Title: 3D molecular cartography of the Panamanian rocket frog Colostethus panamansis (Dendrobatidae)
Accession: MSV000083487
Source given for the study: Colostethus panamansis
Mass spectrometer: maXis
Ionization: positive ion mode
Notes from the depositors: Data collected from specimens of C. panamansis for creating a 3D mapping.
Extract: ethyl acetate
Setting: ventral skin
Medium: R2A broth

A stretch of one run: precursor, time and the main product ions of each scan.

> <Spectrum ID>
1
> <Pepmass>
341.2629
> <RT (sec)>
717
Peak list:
moz=341.265 h=100
moz=123.077 h=16
moz=297.151 h=14
moz=238.132 h=12
moz=298.151 h=11
moz=339.226 h=9
moz=287.107 h=9
moz=312.178 h=9
moz=196.124 h=8
moz=219.094 h=8
moz=229.136 h=8
moz=162.111 h=7
moz=305.121 h=7
moz=338.283 h=7

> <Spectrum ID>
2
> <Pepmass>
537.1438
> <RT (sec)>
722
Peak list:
moz=282.280 h=100
moz=355.070 h=53
moz=299.060 h=35
moz=299.308 h=27
moz=283.284 h=27
moz=285.006 h=25
moz=356.070 h=23
moz=281.294 h=19
moz=300.067 h=16
moz=225.044 h=15
moz=283.033 h=15
moz=461.277 h=15
moz=357.073 h=12
moz=194.091 h=9

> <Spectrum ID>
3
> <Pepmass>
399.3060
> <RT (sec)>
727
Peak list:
moz=399.308 h=100
moz=194.080 h=6
moz=291.159 h=6
moz=397.264 h=4
moz=336.247 h=4
moz=152.043 h=3
moz=250.150 h=3
moz=154.870 h=3
moz=178.115 h=3
moz=284.108 h=3
moz=382.129 h=3
moz=257.191 h=3
moz=98.062 h=3
moz=123.116 h=3

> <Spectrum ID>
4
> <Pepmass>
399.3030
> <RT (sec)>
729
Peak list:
moz=399.308 h=100
moz=336.227 h=6
moz=150.089 h=6
moz=285.183 h=6
moz=149.093 h=5
moz=291.168 h=5
moz=98.991 h=5
moz=243.075 h=5
moz=123.052 h=5
moz=109.102 h=5
moz=177.163 h=5
moz=237.065 h=4
moz=195.032 h=4
moz=328.214 h=4

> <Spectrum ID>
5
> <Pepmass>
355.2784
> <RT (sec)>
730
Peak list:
moz=353.275 h=100
moz=265.150 h=42
moz=163.126 h=42
moz=200.067 h=41
moz=226.077 h=37
moz=236.097 h=36
moz=353.323 h=34
moz=135.070 h=34
moz=137.105 h=32
moz=173.027 h=31
moz=149.030 h=31
moz=149.075 h=31
moz=123.157 h=31
moz=353.230 h=30

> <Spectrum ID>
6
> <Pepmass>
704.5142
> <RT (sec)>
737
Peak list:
moz=563.504 h=100
moz=564.508 h=48
moz=355.071 h=23
moz=223.060 h=19
moz=565.493 h=16
moz=356.067 h=12
moz=357.068 h=10
moz=123.117 h=9
moz=359.023 h=8
moz=429.092 h=8
moz=371.105 h=8
moz=372.101 h=7
moz=299.056 h=7
moz=168.066 h=7

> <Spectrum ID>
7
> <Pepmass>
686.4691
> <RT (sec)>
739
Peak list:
moz=549.488 h=100
moz=523.472 h=32
moz=643.433 h=24
moz=545.455 h=24
moz=164.011 h=19
moz=120.966 h=18
moz=524.469 h=13
moz=644.431 h=10
moz=549.429 h=7
moz=241.219 h=7
moz=285.245 h=6
moz=546.454 h=6
moz=547.440 h=6
moz=387.203 h=5

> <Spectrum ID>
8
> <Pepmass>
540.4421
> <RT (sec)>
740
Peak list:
moz=282.282 h=100
moz=283.279 h=41
moz=299.307 h=34
moz=133.086 h=25
moz=327.199 h=20
moz=462.272 h=17
moz=281.300 h=14
moz=177.109 h=12
moz=201.117 h=10
moz=286.039 h=10
moz=461.278 h=9
moz=365.133 h=9
moz=223.067 h=9
moz=243.010 h=9

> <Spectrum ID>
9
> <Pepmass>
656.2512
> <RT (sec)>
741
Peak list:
moz=656.259 h=100
moz=495.225 h=40
moz=311.070 h=15
moz=396.160 h=11
moz=442.161 h=9
moz=211.104 h=9
moz=368.182 h=8
moz=173.078 h=8
moz=209.120 h=8
moz=291.081 h=8
moz=403.173 h=8
moz=478.261 h=7
moz=424.157 h=7
moz=369.193 h=7

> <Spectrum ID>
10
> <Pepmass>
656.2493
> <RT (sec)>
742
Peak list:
moz=656.255 h=100
moz=495.230 h=30
moz=368.183 h=11
moz=424.149 h=11
moz=566.256 h=10
moz=123.122 h=9
moz=653.438 h=8
moz=177.121 h=8
moz=523.219 h=8
moz=289.092 h=7
moz=221.043 h=6
moz=173.088 h=6
moz=153.169 h=6
moz=344.971 h=6

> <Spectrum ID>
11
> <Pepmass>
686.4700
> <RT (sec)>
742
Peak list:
moz=549.487 h=100
moz=164.007 h=38
moz=523.470 h=33
moz=545.457 h=16
moz=123.112 h=10
moz=686.470 h=10
moz=95.084 h=9
moz=547.475 h=9
moz=353.265 h=8
moz=280.259 h=7
moz=241.219 h=6
moz=237.222 h=6
moz=137.128 h=5
moz=239.235 h=5

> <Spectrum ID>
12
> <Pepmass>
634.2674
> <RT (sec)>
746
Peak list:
moz=358.068 h=100
moz=357.070 h=95
moz=225.057 h=63
moz=359.062 h=51
moz=302.058 h=49
moz=356.068 h=46
moz=289.085 h=46
moz=355.067 h=46
moz=287.009 h=44
moz=223.065 h=41
moz=300.058 h=39
moz=299.064 h=38
moz=301.060 h=37
moz=286.010 h=32

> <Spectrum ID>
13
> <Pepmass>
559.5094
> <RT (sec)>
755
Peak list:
moz=559.516 h=100
moz=351.067 h=8
moz=194.024 h=8
moz=283.091 h=5
moz=113.133 h=5
moz=153.041 h=4
moz=283.254 h=4
moz=200.152 h=4
moz=227.051 h=4
moz=209.995 h=4
moz=305.162 h=4
moz=283.037 h=4
moz=117.095 h=4
moz=268.152 h=4

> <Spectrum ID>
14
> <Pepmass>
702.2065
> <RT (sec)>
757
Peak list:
moz=563.505 h=100
moz=355.072 h=92
moz=359.030 h=58
moz=299.059 h=58
moz=371.104 h=44
moz=223.062 h=41
moz=356.073 h=38
moz=300.063 h=28
moz=285.015 h=24
moz=361.026 h=23
moz=357.067 h=23
moz=564.509 h=23
moz=297.086 h=22
moz=341.022 h=22

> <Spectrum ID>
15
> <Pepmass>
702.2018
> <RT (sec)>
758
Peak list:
moz=355.069 h=100
moz=299.063 h=95
moz=223.063 h=68
moz=563.505 h=56
moz=359.032 h=46
moz=371.105 h=46
moz=357.069 h=35
moz=564.509 h=34
moz=429.086 h=32
moz=356.071 h=30
moz=281.052 h=26
moz=285.007 h=25
moz=360.031 h=22
moz=224.064 h=21

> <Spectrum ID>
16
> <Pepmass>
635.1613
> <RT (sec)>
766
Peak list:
moz=329.078 h=100
moz=198.036 h=17
moz=172.038 h=12
moz=330.085 h=10
moz=180.025 h=8
moz=289.085 h=7
moz=287.064 h=7
moz=331.084 h=5

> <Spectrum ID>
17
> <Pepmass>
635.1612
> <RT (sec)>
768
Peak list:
moz=329.077 h=100
moz=198.035 h=15
moz=180.027 h=13
moz=330.080 h=10
moz=331.068 h=9
moz=172.040 h=5

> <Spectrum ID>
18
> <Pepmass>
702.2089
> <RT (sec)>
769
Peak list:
moz=355.069 h=100
moz=299.062 h=63
moz=359.028 h=57
moz=223.065 h=52
moz=356.069 h=38
moz=563.509 h=29
moz=429.091 h=29
moz=225.044 h=28
moz=285.004 h=24
moz=300.061 h=22
moz=371.100 h=21
moz=360.029 h=20
moz=281.049 h=18
moz=167.057 h=17

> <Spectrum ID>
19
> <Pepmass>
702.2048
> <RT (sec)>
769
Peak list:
moz=355.068 h=100
moz=223.065 h=64
moz=359.027 h=60
moz=299.060 h=59
moz=357.068 h=32
moz=225.042 h=26
moz=285.007 h=26
moz=360.023 h=26
moz=356.070 h=25
moz=429.086 h=25
moz=167.055 h=23
moz=297.082 h=19
moz=341.017 h=17
moz=371.099 h=16

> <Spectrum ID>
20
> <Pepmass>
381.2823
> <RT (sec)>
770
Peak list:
moz=381.283 h=100
moz=336.229 h=71
moz=291.176 h=60
moz=279.170 h=26
moz=234.114 h=20
moz=337.237 h=12
moz=171.114 h=11
moz=168.038 h=10
moz=254.114 h=9
moz=306.215 h=9
moz=182.115 h=9
moz=126.087 h=8
moz=293.180 h=8
moz=236.128 h=8

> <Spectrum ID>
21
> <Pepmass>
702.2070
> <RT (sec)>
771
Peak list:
moz=355.070 h=100
moz=299.061 h=59
moz=359.028 h=49
moz=223.063 h=43
moz=356.072 h=36
moz=285.008 h=28
moz=429.084 h=26
moz=225.045 h=24
moz=371.101 h=24
moz=357.066 h=21
moz=360.028 h=17
moz=373.085 h=14
moz=224.066 h=14
moz=300.063 h=13

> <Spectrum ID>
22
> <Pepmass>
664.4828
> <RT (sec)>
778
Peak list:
moz=523.470 h=100
moz=495.265 h=30
moz=524.476 h=22
moz=329.077 h=14
moz=239.234 h=14
moz=351.060 h=13
moz=117.088 h=13
moz=551.321 h=12
moz=211.203 h=9
moz=175.134 h=8
moz=311.288 h=8
moz=150.061 h=8
moz=439.199 h=7
moz=123.113 h=7

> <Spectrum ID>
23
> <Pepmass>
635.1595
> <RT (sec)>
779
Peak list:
moz=329.077 h=100
moz=198.037 h=20
moz=180.025 h=14
moz=172.040 h=12
moz=330.080 h=12
moz=331.075 h=5
moz=287.066 h=4

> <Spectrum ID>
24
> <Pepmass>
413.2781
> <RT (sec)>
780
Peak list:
moz=95.085 h=100
moz=291.176 h=87
moz=123.071 h=66
moz=146.079 h=66
moz=238.136 h=63
moz=148.075 h=61
moz=351.292 h=61
moz=369.109 h=61
moz=338.295 h=61
moz=205.074 h=57
moz=387.259 h=56
moz=170.063 h=55
moz=100.111 h=54
moz=341.273 h=52

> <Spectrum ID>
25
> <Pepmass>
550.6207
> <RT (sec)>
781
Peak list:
moz=329.074 h=100
moz=194.020 h=88
moz=351.062 h=55
moz=226.170 h=52
moz=298.349 h=50
moz=506.271 h=48
moz=292.129 h=47
moz=333.053 h=47
moz=453.065 h=45
moz=117.904 h=43
moz=450.163 h=43
moz=373.273 h=42
moz=215.141 h=41
moz=245.190 h=41

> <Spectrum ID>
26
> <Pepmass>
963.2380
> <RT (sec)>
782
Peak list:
moz=351.060 h=100
moz=656.260 h=19
moz=194.022 h=18
moz=352.065 h=11
moz=657.152 h=8
moz=657.268 h=7
moz=353.062 h=7

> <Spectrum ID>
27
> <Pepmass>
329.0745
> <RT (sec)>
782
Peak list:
moz=198.037 h=100
moz=287.058 h=14
moz=199.039 h=14
moz=180.024 h=14
moz=172.035 h=7
moz=197.045 h=6
moz=241.058 h=6
moz=163.124 h=6
moz=126.124 h=6
moz=282.169 h=6
moz=145.030 h=5
moz=177.166 h=5
moz=198.099 h=5
moz=151.151 h=5

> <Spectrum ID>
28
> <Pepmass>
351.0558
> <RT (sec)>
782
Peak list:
moz=194.021 h=100
moz=201.022 h=18
moz=104.054 h=12
moz=159.015 h=11
moz=307.166 h=10
moz=198.031 h=9
moz=333.045 h=9
moz=121.064 h=7
moz=168.099 h=7
moz=263.038 h=7
moz=195.033 h=7
moz=107.068 h=7
moz=238.106 h=7
moz=196.020 h=6

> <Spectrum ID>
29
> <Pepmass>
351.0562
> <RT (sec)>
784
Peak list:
moz=194.022 h=100
moz=201.024 h=26
moz=263.044 h=13
moz=195.022 h=12
moz=150.058 h=10
moz=220.027 h=9
moz=220.000 h=9
moz=241.053 h=7
moz=333.046 h=6
moz=277.154 h=6
moz=351.056 h=6
moz=307.113 h=6
moz=104.056 h=6
moz=306.138 h=5

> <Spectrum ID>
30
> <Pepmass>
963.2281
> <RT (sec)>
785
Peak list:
moz=351.059 h=100
moz=656.255 h=19
moz=352.066 h=16
moz=194.019 h=15
moz=333.047 h=6
moz=657.164 h=5
moz=329.078 h=5
moz=353.051 h=4

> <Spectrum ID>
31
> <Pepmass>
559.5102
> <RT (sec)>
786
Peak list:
moz=559.517 h=100
moz=329.080 h=21
moz=194.026 h=12
moz=351.059 h=10
moz=107.053 h=9
moz=249.109 h=9
moz=153.045 h=8
moz=99.082 h=8
moz=115.093 h=8
moz=279.096 h=8
moz=349.188 h=8
moz=274.144 h=7
moz=276.040 h=7
moz=368.250 h=7

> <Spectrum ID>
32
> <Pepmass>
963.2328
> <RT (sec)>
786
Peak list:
moz=351.058 h=100
moz=656.254 h=15
moz=352.063 h=13
moz=194.023 h=13
moz=353.058 h=8
moz=657.147 h=6
moz=657.272 h=5
moz=373.042 h=4

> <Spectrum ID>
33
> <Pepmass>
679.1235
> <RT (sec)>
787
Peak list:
moz=373.044 h=100
moz=374.043 h=40
moz=329.080 h=39
moz=495.261 h=33
moz=551.330 h=25
moz=194.027 h=14
moz=607.369 h=13
moz=677.408 h=12
moz=287.151 h=11
moz=663.447 h=10
moz=351.057 h=10
moz=330.074 h=9
moz=677.477 h=9
moz=677.443 h=9

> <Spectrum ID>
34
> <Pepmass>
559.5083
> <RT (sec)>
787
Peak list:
moz=559.515 h=100
moz=194.019 h=24
moz=351.061 h=20
moz=329.079 h=17
moz=121.104 h=11
moz=333.043 h=9
moz=163.143 h=9
moz=181.123 h=8
moz=177.127 h=8
moz=209.131 h=7
moz=518.046 h=7
moz=518.278 h=7
moz=156.029 h=7
moz=250.114 h=7

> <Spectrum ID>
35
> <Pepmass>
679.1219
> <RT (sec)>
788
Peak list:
moz=373.041 h=100
moz=194.021 h=31
moz=329.078 h=30
moz=495.281 h=16
moz=551.330 h=15
moz=538.490 h=13
moz=607.394 h=13
moz=608.401 h=12
moz=374.054 h=11
moz=375.044 h=11
moz=677.413 h=11
moz=664.467 h=10
moz=663.459 h=10
moz=496.264 h=10

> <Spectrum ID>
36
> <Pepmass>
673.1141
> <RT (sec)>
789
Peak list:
moz=367.036 h=100
moz=329.079 h=55
moz=209.998 h=53
moz=670.458 h=18
moz=194.021 h=16
moz=330.080 h=16
moz=349.025 h=15
moz=671.450 h=15
moz=351.064 h=15
moz=381.282 h=14
moz=373.038 h=13
moz=670.940 h=11
moz=137.054 h=10
moz=138.083 h=10

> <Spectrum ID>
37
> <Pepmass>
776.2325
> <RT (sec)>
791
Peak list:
moz=355.070 h=100
moz=299.062 h=48
moz=223.065 h=23
moz=167.056 h=22
moz=285.011 h=22
moz=429.084 h=21
moz=357.070 h=20
moz=359.032 h=19
moz=225.044 h=18
moz=329.069 h=15
moz=356.066 h=14
moz=360.037 h=14
moz=361.027 h=12
moz=371.097 h=12

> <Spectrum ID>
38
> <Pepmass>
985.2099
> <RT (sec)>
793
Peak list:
moz=373.043 h=100
moz=374.042 h=25
moz=679.147 h=15
moz=679.119 h=13
moz=678.243 h=12
moz=329.079 h=11
moz=375.046 h=11
moz=351.065 h=10
moz=369.027 h=10
moz=680.122 h=9
moz=355.037 h=6
moz=368.040 h=5
moz=701.130 h=5
moz=361.045 h=4

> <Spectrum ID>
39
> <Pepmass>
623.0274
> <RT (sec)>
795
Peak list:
moz=623.034 h=100
moz=540.002 h=95
moz=558.016 h=39
moz=477.992 h=30
moz=455.986 h=26
moz=475.993 h=21
moz=415.967 h=19
moz=393.970 h=17
moz=331.952 h=13
moz=413.978 h=13
moz=194.023 h=12
moz=457.985 h=12
moz=289.945 h=11
moz=541.016 h=9

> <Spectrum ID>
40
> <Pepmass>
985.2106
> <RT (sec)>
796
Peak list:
moz=373.043 h=100
moz=679.124 h=19
moz=374.047 h=14
moz=329.071 h=12
moz=351.064 h=10
moz=678.264 h=7
moz=680.146 h=6
moz=369.034 h=6
moz=677.250 h=5
moz=375.043 h=5
moz=677.306 h=4
moz=210.003 h=4

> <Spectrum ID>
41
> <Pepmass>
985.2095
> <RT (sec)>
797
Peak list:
moz=373.041 h=100
moz=679.130 h=24
moz=374.041 h=19
moz=329.080 h=11
moz=678.231 h=9
moz=680.123 h=8
moz=367.030 h=8
moz=369.023 h=5

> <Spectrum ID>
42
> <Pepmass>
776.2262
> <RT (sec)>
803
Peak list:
moz=355.069 h=100
moz=299.061 h=60
moz=359.027 h=42
moz=223.064 h=34
moz=356.071 h=32
moz=371.102 h=26
moz=285.008 h=25
moz=357.069 h=21
moz=429.090 h=19
moz=225.043 h=17
moz=300.062 h=15
moz=167.056 h=14
moz=360.029 h=13
moz=373.082 h=13

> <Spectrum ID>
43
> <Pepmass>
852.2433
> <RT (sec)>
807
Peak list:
moz=355.071 h=100
moz=359.029 h=56
moz=356.074 h=42
moz=357.070 h=41
moz=299.063 h=33
moz=223.064 h=29
moz=285.010 h=28
moz=371.099 h=26
moz=429.085 h=26
moz=360.026 h=22
moz=341.016 h=13
moz=430.087 h=13
moz=373.036 h=12
moz=301.052 h=12

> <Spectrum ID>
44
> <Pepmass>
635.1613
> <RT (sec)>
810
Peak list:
moz=329.077 h=100
moz=198.036 h=22
moz=180.026 h=15
moz=330.079 h=13
moz=172.040 h=11
moz=287.066 h=6
moz=331.075 h=5

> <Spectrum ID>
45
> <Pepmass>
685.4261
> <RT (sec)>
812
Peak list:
moz=685.433 h=100
moz=329.075 h=23
moz=194.025 h=14
moz=496.278 h=11
moz=359.030 h=11
moz=682.251 h=9
moz=377.084 h=8
moz=380.141 h=8
moz=683.279 h=8
moz=379.135 h=8
moz=524.471 h=8
moz=591.291 h=7
moz=377.148 h=7
moz=282.280 h=7

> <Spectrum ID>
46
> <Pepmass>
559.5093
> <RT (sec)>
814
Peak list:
moz=559.513 h=100
moz=340.247 h=38
moz=322.237 h=37
moz=194.020 h=25
moz=351.052 h=23
moz=114.054 h=19
moz=341.244 h=17
moz=329.075 h=16
moz=373.037 h=12
moz=135.112 h=9
moz=358.263 h=8
moz=283.177 h=8
moz=280.220 h=7
moz=412.332 h=7

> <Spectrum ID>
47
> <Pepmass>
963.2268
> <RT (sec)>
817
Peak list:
moz=351.060 h=100
moz=352.061 h=16
moz=194.020 h=15
moz=656.258 h=9
moz=657.152 h=6
moz=329.082 h=4

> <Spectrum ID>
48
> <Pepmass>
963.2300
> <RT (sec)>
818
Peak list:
moz=351.060 h=100
moz=194.022 h=17
moz=352.060 h=16
moz=656.259 h=9

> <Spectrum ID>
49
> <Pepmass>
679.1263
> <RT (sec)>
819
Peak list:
moz=373.041 h=100
moz=375.036 h=17
moz=355.035 h=15
moz=329.079 h=14
moz=495.259 h=12
moz=194.024 h=11
moz=663.457 h=11
moz=374.042 h=10
moz=677.445 h=8
moz=551.329 h=7
moz=607.394 h=6
moz=373.104 h=6
moz=351.057 h=5
moz=608.402 h=5

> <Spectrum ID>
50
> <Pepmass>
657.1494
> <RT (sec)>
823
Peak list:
moz=194.022 h=100
moz=351.062 h=93
moz=333.052 h=22
moz=352.059 h=13
moz=353.057 h=12
moz=195.028 h=6
moz=196.019 h=6
moz=334.057 h=5
moz=201.021 h=5
moz=329.071 h=4

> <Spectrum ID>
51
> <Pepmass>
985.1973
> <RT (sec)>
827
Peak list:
moz=373.040 h=100
moz=679.128 h=16
moz=374.043 h=12
moz=678.231 h=10
moz=329.073 h=10
moz=375.049 h=6
moz=351.047 h=4
moz=680.134 h=4

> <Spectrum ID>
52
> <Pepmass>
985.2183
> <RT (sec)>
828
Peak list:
moz=373.042 h=100
moz=679.134 h=26
moz=351.063 h=18
moz=329.082 h=14
moz=374.042 h=12
moz=678.255 h=10
moz=681.136 h=6
moz=723.089 h=5

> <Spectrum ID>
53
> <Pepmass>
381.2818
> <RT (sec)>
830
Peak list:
moz=381.286 h=100
moz=291.173 h=55
moz=234.112 h=53
moz=336.232 h=52
moz=225.164 h=28
moz=279.175 h=23
moz=206.118 h=20
moz=180.105 h=17
moz=126.092 h=16
moz=293.185 h=9
moz=193.108 h=9
moz=113.081 h=8
moz=166.087 h=8
moz=337.229 h=7

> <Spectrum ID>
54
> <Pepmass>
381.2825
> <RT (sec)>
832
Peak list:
moz=336.225 h=100
moz=291.169 h=79
moz=234.115 h=29
moz=180.098 h=23
moz=337.235 h=22
moz=323.202 h=22
moz=236.122 h=21
moz=263.176 h=17
moz=226.162 h=16
moz=338.078 h=15
moz=263.138 h=15
moz=182.116 h=14
moz=279.168 h=13
moz=178.094 h=13

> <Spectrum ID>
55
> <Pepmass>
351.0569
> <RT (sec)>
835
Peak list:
moz=194.022 h=100
moz=201.025 h=26
moz=195.024 h=11
moz=351.057 h=8
moz=263.044 h=8
moz=196.023 h=6
moz=241.056 h=5
moz=159.013 h=5
moz=333.043 h=4

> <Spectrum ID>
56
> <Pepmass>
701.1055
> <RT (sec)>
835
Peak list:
moz=194.022 h=100
moz=351.057 h=82
moz=373.042 h=65
moz=544.077 h=47
moz=333.056 h=29
moz=701.111 h=28
moz=374.043 h=20
moz=546.084 h=14
moz=263.043 h=12
moz=352.068 h=11
moz=535.025 h=10
moz=195.030 h=9
moz=375.038 h=9
moz=329.086 h=8

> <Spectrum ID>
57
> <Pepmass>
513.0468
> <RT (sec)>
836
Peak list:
moz=373.040 h=100
moz=374.043 h=33
moz=274.014 h=21
moz=184.979 h=18
moz=194.020 h=17
moz=356.030 h=17
moz=314.003 h=13
moz=163.001 h=12
moz=355.033 h=11
moz=200.011 h=10
moz=333.047 h=9
moz=386.965 h=8
moz=145.108 h=8
moz=218.999 h=7

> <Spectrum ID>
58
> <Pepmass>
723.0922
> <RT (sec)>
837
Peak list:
moz=373.040 h=100
moz=723.091 h=58
moz=374.042 h=22
moz=351.051 h=13
moz=385.185 h=8
moz=355.025 h=8
moz=664.055 h=8
moz=375.039 h=7
moz=333.054 h=7
moz=274.012 h=7
moz=720.496 h=6
moz=646.032 h=6
moz=376.047 h=5
moz=194.023 h=5

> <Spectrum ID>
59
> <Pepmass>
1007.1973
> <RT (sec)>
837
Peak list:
moz=701.116 h=100
moz=373.042 h=35
moz=544.079 h=28
moz=702.111 h=24
moz=351.066 h=18
moz=194.024 h=12
moz=723.082 h=10
moz=703.125 h=9
moz=374.045 h=9
moz=546.068 h=8
moz=725.114 h=6
moz=375.036 h=6
moz=545.088 h=6
moz=1005.217 h=6

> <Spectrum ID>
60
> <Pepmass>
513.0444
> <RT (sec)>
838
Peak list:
moz=373.043 h=100
moz=355.029 h=20
moz=194.022 h=19
moz=184.979 h=16
moz=374.045 h=14
moz=375.047 h=9
moz=374.011 h=8
moz=395.030 h=8
moz=311.049 h=8
moz=372.995 h=7
moz=313.998 h=6
moz=234.025 h=6
moz=356.013 h=6
moz=413.043 h=6
